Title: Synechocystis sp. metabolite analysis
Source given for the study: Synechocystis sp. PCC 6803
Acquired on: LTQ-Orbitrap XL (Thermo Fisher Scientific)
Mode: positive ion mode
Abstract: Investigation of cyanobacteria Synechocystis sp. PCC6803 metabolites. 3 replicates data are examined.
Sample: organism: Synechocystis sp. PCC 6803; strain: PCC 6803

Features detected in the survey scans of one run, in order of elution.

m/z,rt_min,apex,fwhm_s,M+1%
1690.962,17.81,7.5e4,36,-
1650.468,17.81,6.7e4,30,-
600.087,17.81,6.1e4,59,-
1135.794,17.81,5.9e4,27,-
1095.491,17.81,5.3e4,34,-
599.079,17.81,5.1e4,58,-
1105.980,17.81,4.3e4,66,-
608.142,17.81,4.0e4,11,-
1366.566,17.81,3.7e4,17,167
550.178,17.81,3.7e4,50,-
1126.638,17.81,3.6e4,45,-
546.033,17.81,3.5e4,30,-
1156.447,17.81,3.4e4,44,-
1157.275,17.84,2.0e5,50,48
845.734,17.84,1.1e5,46,-
546.214,17.84,9.0e4,74,-
607.109,17.84,7.8e4,31,-
1690.460,17.84,7.7e4,38,-
1423.114,17.84,5.3e4,25,-
546.237,17.84,5.1e4,23,-
1255.252,17.84,3.7e4,33,-
547.156,17.88,1.4e5,13,-
546.236,17.88,7.7e4,32,-
1427.785,17.88,5.6e4,55,-
710.091,17.88,5.1e4,58,-
630.120,17.88,4.1e4,59,-
810.878,17.88,3.6e4,172,-
629.091,17.88,3.4e4,25,-
592.229,17.88,3.3e4,38,-
870.203,17.88,3.3e4,46,-
1432.114,17.91,1.3e5,31,-
613.117,17.91,7.8e4,82,-
1074.338,17.91,6.6e4,52,81
1423.447,17.91,6.6e4,27,-
568.128,17.91,5.6e4,40,-
546.244,17.91,5.4e4,40,-
1309.364,17.91,3.4e4,25,-
1417.121,17.94,1.3e5,53,-
1179.257,17.94,9.8e4,54,55
658.119,17.94,7.3e4,35,-
1074.087,17.94,6.5e4,38,-
198.062,17.94,6.3e4,23,-
845.483,17.94,5.6e4,42,-
1724.416,17.94,5.5e4,34,-
1201.238,17.94,4.5e4,33,-
235.187,17.94,4.0e4,100,-
1269.226,17.94,3.1e4,35,-
1426.782,17.97,1.2e5,58,-
1075.369,17.97,8.8e4,17,65
1691.465,17.97,6.2e4,38,-
547.202,17.97,4.1e4,21,-
1428.119,17.97,3.5e4,34,-
1411.121,17.97,3.3e4,25,-
1063.344,17.97,3.2e4,40,-
190.082,17.97,3.2e4,16,-
552.190,18.00,1.3e5,16,20
1093.986,18.00,1.2e5,62,-
292.114,18.00,9.6e4,17,-
1105.479,18.00,6.8e4,67,-
1070.088,18.00,5.6e4,25,111
1097.351,18.00,3.1e4,10,-
530.208,18.04,1.4e5,18,27
1070.339,18.04,6.4e4,61,-
1426.114,18.04,5.7e4,43,-
207.098,18.07,1.6e5,20,-
1431.445,18.07,4.5e4,73,-
457.142,18.07,4.4e4,15,-
411.454,18.07,3.3e4,21,-
319.125,18.10,4.6e4,16,-
1792.980,18.10,3.5e4,43,-
1075.089,18.10,3.0e4,30,-
1196.324,18.13,1.5e5,42,-
1427.117,18.13,1.2e5,51,-
1094.989,18.13,7.4e4,64,-
1432.782,18.13,6.3e4,76,-
1205.650,18.13,5.3e4,40,-
1071.090,18.13,4.9e4,16,-
1792.478,18.13,3.8e4,34,-
338.075,18.13,3.7e4,20,-
839.427,18.13,3.6e4,29,-
546.115,18.13,3.4e4,31,-
415.699,18.13,3.2e4,19,-
307.989,18.13,3.1e4,82,-
1194.987,18.17,1.4e5,49,220
828.180,18.17,6.3e4,85,-
1077.834,18.17,4.9e4,66,-
194.067,18.17,4.1e4,49,-
680.101,18.20,2.0e5,87,21
1426.448,18.20,1.1e5,50,93
1196.658,18.20,9.2e4,41,-
816.076,18.20,5.0e4,63,-
858.190,18.20,4.1e4,34,-
668.236,18.20,3.3e4,14,-
872.143,18.20,3.0e4,69,-
837.212,18.23,3.5e4,41,-
1214.626,18.23,3.3e4,16,-
546.188,18.27,1.9e5,36,-
1078.336,18.27,1.1e5,53,-
332.075,18.27,8.5e4,28,-
748.088,18.27,8.2e4,65,-
1205.985,18.27,6.7e4,38,-
587.229,18.27,4.6e4,23,-
216.098,18.27,4.5e4,14,-
598.184,18.30,1.4e5,19,25
1078.587,18.30,1.3e5,32,-
1137.973,18.30,4.7e4,40,-
609.212,18.30,3.5e4,15,-
273.037,18.33,2.0e5,53,-
1437.780,18.33,1.9e5,40,-
836.208,18.33,1.1e5,39,-
257.162,18.33,6.4e4,427,-
850.161,18.33,6.2e4,91,-
431.167,18.33,3.8e4,17,-
1206.319,18.37,1.1e5,31,-
1436.777,18.37,9.0e4,63,-
1438.449,18.37,7.4e4,48,31
1758.668,18.37,6.3e4,18,107
1138.306,18.37,4.6e4,54,-
1206.987,18.37,4.6e4,45,-
378.043,18.37,3.9e4,83,-
1438.114,18.41,1.5e5,34,19
335.011,18.41,7.9e4,46,-
1206.653,18.41,6.6e4,46,-
1230.535,18.41,4.1e4,16,71
1444.773,18.41,3.6e4,61,-
1137.639,18.41,3.3e4,38,112
1303.478,18.41,3.2e4,18,-
1114.552,18.41,3.0e4,73,-
313.029,18.45,1.4e5,55,-
833.399,18.45,6.9e4,58,-
1078.838,18.45,6.7e4,29,-
291.047,18.45,5.5e4,85,-
508.188,18.50,4.6e4,12,-
188.067,18.50,4.3e4,12,-
1438.782,18.50,3.7e4,40,-
1443.112,18.50,3.5e4,93,-
1437.446,18.54,2.1e5,46,-
1437.111,18.54,1.7e5,61,-
1078.086,18.54,7.5e4,58,48
845.306,18.54,6.7e4,25,41
296.071,18.57,6.6e4,12,-
248.088,18.57,4.2e4,22,-
1442.442,18.57,4.0e4,76,74
797.269,18.57,3.2e4,15,-
1081.555,18.57,3.0e4,40,-
497.161,18.62,1.1e5,15,22
639.222,18.62,4.5e4,15,-
617.240,18.62,4.4e4,17,-
174.938,18.66,4.7e4,76,-
1123.631,18.66,3.3e4,41,-
1123.718,18.66,3.3e4,94,52
550.118,18.66,3.1e4,13,-
310.913,18.66,3.1e4,44,-
242.925,18.70,7.7e4,57,-
1200.319,18.70,6.4e4,32,169
294.939,18.70,5.9e4,39,-
319.125,18.70,5.4e4,15,-
235.185,18.70,5.0e4,96,-
362.926,18.70,4.9e4,49,-
829.894,18.70,4.3e4,76,-
900.992,18.70,3.8e4,38,-
415.699,18.70,3.7e4,32,-
866.892,18.70,3.4e4,54,-
430.913,18.70,3.2e4,34,-
235.169,18.70,3.2e4,52,-
1444.439,18.70,3.0e4,58,52
909.226,18.74,5.0e4,37,-
408.029,18.74,3.3e4,28,-
955.435,18.74,3.1e4,43,76
386.047,18.79,1.4e5,45,-
1698.959,18.79,1.1e5,38,-
262.103,18.79,5.0e4,23,-
510.229,18.79,4.3e4,20,-
1140.303,18.79,4.2e4,33,-
454.149,18.79,3.3e4,40,-
299.183,18.79,3.0e4,234,-
849.733,18.83,1.9e5,33,71
849.983,18.83,1.5e5,38,-
1698.458,18.83,1.2e5,43,71
1134.312,18.83,7.9e4,23,-
372.988,18.83,6.0e4,38,-
1280.501,18.83,4.0e4,20,88
338.065,18.83,3.0e4,43,-
1442.777,18.87,5.0e4,47,-
268.202,18.91,1.8e5,33,12
849.482,18.91,8.7e4,35,78
1139.968,18.91,4.7e4,30,-
235.175,18.91,4.6e4,102,-
1709.449,18.91,4.1e4,23,71
810.381,18.91,3.9e4,47,49
1133.978,18.95,1.8e5,43,-
1018.492,18.95,1.6e5,18,96
855.295,18.95,1.4e5,13,42
1125.334,18.95,1.4e5,25,44
236.043,18.95,1.4e5,18,-
984.303,18.95,1.1e5,15,33
575.117,18.95,9.6e4,15,-
228.057,18.95,7.9e4,13,-
1697.956,18.95,7.9e4,35,-
1018.309,18.95,6.4e4,15,-
